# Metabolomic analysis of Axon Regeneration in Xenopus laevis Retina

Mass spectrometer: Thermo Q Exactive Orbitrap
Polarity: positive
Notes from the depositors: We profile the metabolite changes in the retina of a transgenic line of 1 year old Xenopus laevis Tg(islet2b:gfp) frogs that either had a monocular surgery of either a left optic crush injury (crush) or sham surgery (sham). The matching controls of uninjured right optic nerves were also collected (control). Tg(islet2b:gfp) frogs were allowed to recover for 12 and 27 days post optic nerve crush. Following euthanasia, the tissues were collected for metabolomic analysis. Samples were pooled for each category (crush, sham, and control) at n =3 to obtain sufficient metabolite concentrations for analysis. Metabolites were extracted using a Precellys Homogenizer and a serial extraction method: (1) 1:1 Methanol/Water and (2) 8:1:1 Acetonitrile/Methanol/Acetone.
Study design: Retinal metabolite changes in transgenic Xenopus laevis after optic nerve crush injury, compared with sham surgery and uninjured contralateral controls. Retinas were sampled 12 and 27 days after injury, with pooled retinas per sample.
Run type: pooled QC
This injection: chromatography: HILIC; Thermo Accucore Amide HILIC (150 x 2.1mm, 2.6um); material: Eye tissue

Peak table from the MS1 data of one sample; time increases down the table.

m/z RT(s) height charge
150.1275 199 6.2e4 -
660.4219 199 5.9e4 -
89.8415 199 5.1e4 -
184.1692 200 1.7e5 -
157.1333 200 4.6e4 -
149.0819 201 1.5e5 -
716.5573 201 1.2e5 -
766.5737 201 7.7e4 -
822.5988 201 6.2e4 -
786.5995 203 5.5e5 1
186.1485 203 3.7e5 -
810.6004 203 3.4e5 1
784.5849 203 3.2e5 1
756.5524 203 2.7e5 1
746.5682 203 1.9e5 1
194.1536 203 1.9e5 -
754.5364 203 1.7e5 1
84.6198 203 1.2e5 -
84.2844 203 8.8e4 -
744.5522 203 6.8e4 -
852.5156 203 6.3e4 -
209.1645 203 5.5e4 -
278.0664 204 4.1e5 -
84.5083 204 3.4e5 -
718.5731 204 3.4e5 -
81.3938 204 3.1e5 -
704.5210 204 2.6e5 1
284.3271 204 2.4e5 -
200.1658 204 1.5e5 -
81.5053 204 1.2e5 -
339.2002 204 1.2e5 -
378.3028 204 8.4e4 -
620.3909 204 8.3e4 -
205.1331 204 7.5e4 -
648.4219 204 6.6e4 -
286.2369 204 4.1e4 -
788.6158 205 2.8e5 1
744.5884 205 1.6e5 1
343.2946 205 1.1e5 -
457.2931 205 6.0e4 -
291.2157 205 5.7e4 -
774.5996 205 4.9e4 -
242.2473 205 4.6e4 -
706.5368 206 4.8e5 1
136.1119 208 5.6e5 1
195.1488 208 3.1e5 -
198.1848 208 2.3e5 -
719.5763 208 1.5e5 -
180.0586 209 4.2e5 -
378.1971 209 3.4e5 1
564.8885 209 2.6e5 -
164.0563 209 1.1e5 -
526.2674 209 9.3e4 -
399.2497 209 8.0e4 -
212.9855 209 6.8e4 -
622.4066 209 6.3e4 -
118.0652 209 5.5e4 -
96.0559 210 3.3e5 -
144.1380 210 2.4e5 -
130.0861 210 1.3e5 -
81.0467 212 1.1e5 -
86.0241 212 9.4e4 -
119.1445 212 6.3e4 -
101.1076 213 1.4e5 -
67.0297 213 1.4e5 -
908.5412 213 1.1e5 -
220.0898 213 9.2e4 -
566.3444 213 6.6e4 -
128.1069 213 6.3e4 -
178.1335 213 5.8e4 -
112.0507 213 5.8e4 -
522.3178 213 5.3e4 -
146.1173 214 5.2e5 -
881.5134 214 4.7e5 -
650.4378 214 1.5e5 -
385.3779 214 8.0e4 -
524.2757 214 7.7e4 -
191.1539 214 7.7e4 -
147.0914 214 6.1e4 -
336.2735 214 5.3e4 -
90.0553 215 7.9e4 -
426.3566 217 3.9e5 1
155.1175 217 2.6e5 -
472.3409 217 1.3e5 -
216.1953 217 1.2e5 -
400.3413 217 1.2e5 -
555.3623 217 1.1e5 -
180.1379 217 1.0e5 -
554.3229 217 9.8e4 -
385.2728 217 8.2e4 -
357.3465 217 7.6e4 -
330.2994 217 6.8e4 -
200.1655 217 6.4e4 -
156.1129 217 5.9e4 -
480.3072 218 5.6e5 1
120.0556 218 3.4e5 -
882.5254 218 2.3e5 1
448.3409 218 1.7e5 -
504.3072 218 1.5e5 -
548.2733 218 1.5e5 -
464.3126 218 1.0e5 -
530.3225 218 8.4e4 -
398.3255 218 8.0e4 -
131.5713 218 6.7e4 -
150.0911 218 5.9e4 -
909.5441 218 5.7e4 -
134.0729 218 4.9e4 -
83.0565 219 3.0e5 -
100.0396 219 2.6e5 -
83.0533 219 1.9e5 -
83.0682 219 1.9e5 -
83.0526 219 1.6e5 -
142.1417 219 1.4e5 -
420.1770 219 8.7e4 -
380.1459 219 8.6e4 -
205.1430 219 8.6e4 -
460.2082 219 8.5e4 -
340.1147 219 5.7e4 -
452.2760 221 1.7e5 -
126.1276 222 3.9e5 -
478.2916 222 1.6e5 -
455.2949 222 8.0e4 -
80.0374 222 3.8e4 -
703.5732 223 1.6e5 -
526.3126 223 1.2e5 -
526.3206 223 5.4e4 -
197.1281 223 4.3e4 -
184.0700 224 1.4e5 -
152.1278 224 7.7e4 -
83.0564 226 2.7e5 -
102.1260 226 1.5e5 -
143.1176 227 2.1e5 -
83.0808 227 1.9e5 -
83.0859 227 1.2e5 -
81.0463 227 1.1e5 -
210.1596 227 7.7e4 -
110.0601 227 5.6e4 -
131.1622 227 4.6e4 -
142.3337 227 3.8e4 -
496.3302 228 4.4e5 -
547.3574 228 2.3e5 -
454.2916 228 2.0e5 -
556.3382 228 8.2e4 -
71.0246 229 4.1e5 -
508.3385 229 4.0e5 1
101.0712 229 3.5e5 -
590.3204 229 1.3e5 1
82.0423 229 1.1e5 -
572.3698 229 8.9e4 -
77.0714 229 7.5e4 -
490.1906 229 5.8e4 -
836.5412 229 5.8e4 -
207.0781 229 5.3e4 -
596.3694 229 4.9e4 -
146.0809 229 4.9e4 -
518.3229 231 4.0e5 1
482.3229 231 2.1e5 -
548.3697 231 1.8e5 1
569.3650 231 1.4e5 -
115.1230 231 1.4e5 -
142.0828 231 1.1e5 -
550.3269 231 1.1e5 -
107.0606 231 1.0e5 -
157.1332 231 7.5e4 -
466.2918 231 7.1e4 -
166.1434 231 6.6e4 -
568.3819 231 6.1e4 -
185.0762 231 6.0e4 -
183.0611 231 5.8e4 -
650.3285 231 5.5e4 -
567.9774 231 4.9e4 -
524.3699 232 6.0e5 1
568.3614 232 4.0e5 1
492.3071 232 3.1e5 1
171.1488 232 1.7e5 -
124.1120 232 1.4e5 -
584.3331 232 9.0e4 -
510.3542 232 8.6e4 -
566.3224 232 8.4e4 -
550.3852 232 8.3e4 -
166.1223 232 8.2e4 -
989.6532 232 7.3e4 -
568.3745 232 7.1e4 -
281.0993 232 6.1e4 -
991.6676 232 3.4e4 -
704.5765 233 8.4e4 -
115.0503 233 6.3e4 -
522.3803 233 5.8e4 -
130.5869 233 4.4e4 -
112.0758 234 1.4e5 -
100.0760 234 1.0e5 -
194.0093 234 7.1e4 -
170.1172 234 6.0e4 -
496.3302 236 5.9e5 -
468.3073 236 5.2e5 1
167.1176 236 8.0e4 -
494.3417 236 7.5e4 -
463.2273 236 7.2e4 -
168.1016 236 6.4e4 -
569.3609 236 6.2e4 -
